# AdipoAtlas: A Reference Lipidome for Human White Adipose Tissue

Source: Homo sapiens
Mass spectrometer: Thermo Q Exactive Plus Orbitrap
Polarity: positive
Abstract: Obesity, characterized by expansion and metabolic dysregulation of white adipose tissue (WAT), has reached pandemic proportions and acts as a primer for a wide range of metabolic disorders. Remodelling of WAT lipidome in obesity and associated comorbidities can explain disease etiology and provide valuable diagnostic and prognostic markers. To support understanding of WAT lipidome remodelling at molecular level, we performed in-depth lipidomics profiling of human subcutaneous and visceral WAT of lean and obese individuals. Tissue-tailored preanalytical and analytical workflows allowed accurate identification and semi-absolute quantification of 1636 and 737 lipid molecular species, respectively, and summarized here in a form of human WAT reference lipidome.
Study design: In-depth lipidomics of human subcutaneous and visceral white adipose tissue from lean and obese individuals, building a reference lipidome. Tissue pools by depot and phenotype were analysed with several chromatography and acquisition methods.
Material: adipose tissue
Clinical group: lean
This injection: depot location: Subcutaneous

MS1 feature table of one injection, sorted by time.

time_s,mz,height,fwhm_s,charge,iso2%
18,225.060,2.9e6,10,-,-
18,214.095,1.3e6,16,-,-
20,224.063,3.8e6,3,-,-
20,101.024,7.9e5,9,-,-
20,149.023,6.8e5,3,-,-
20,123.117,6.0e5,10,-,-
20,115.076,5.3e5,3,-,-
20,208.043,4.9e5,10,-,-
20,100.076,1.5e6,8,-,-
20,214.084,1.1e6,7,-,-
21,126.023,1.4e6,3,-,-
22,126.023,1.4e6,5,-,-
22,225.043,4.3e6,11,-,-
22,113.060,5.3e5,3,-,-
26,101.097,9.8e5,5,-,-
27,170.027,9.4e5,4,-,-
27,113.060,6.2e5,5,-,-
27,115.076,5.2e5,7,-,-
27,214.084,1.1e6,6,-,-
27,119.086,9.1e5,5,-,-
27,214.096,7.3e5,8,1,-
28,224.063,3.9e6,8,-,-
28,225.060,2.5e6,6,-,-
28,160.023,1.2e6,17,-,-
30,103.956,4.0e6,4,-,-
30,118.086,2.5e6,2,-,-
30,121.966,1.4e6,11,-,-
30,105.954,1.4e6,6,-,-
30,109.102,1.0e6,12,-,-
30,227.175,5.7e6,3,-,-
30,233.176,5.6e6,2,-,-
30,158.118,5.5e6,2,-,-
30,151.098,5.4e6,2,-,-
30,126.092,5.3e6,2,-,-
30,275.187,5.2e6,2,-,-
30,264.207,4.9e6,2,-,-
30,291.218,4.7e6,2,-,-
30,231.160,4.6e6,2,-,-
30,199.181,4.5e6,2,-,-
30,100.113,4.2e6,2,-,-
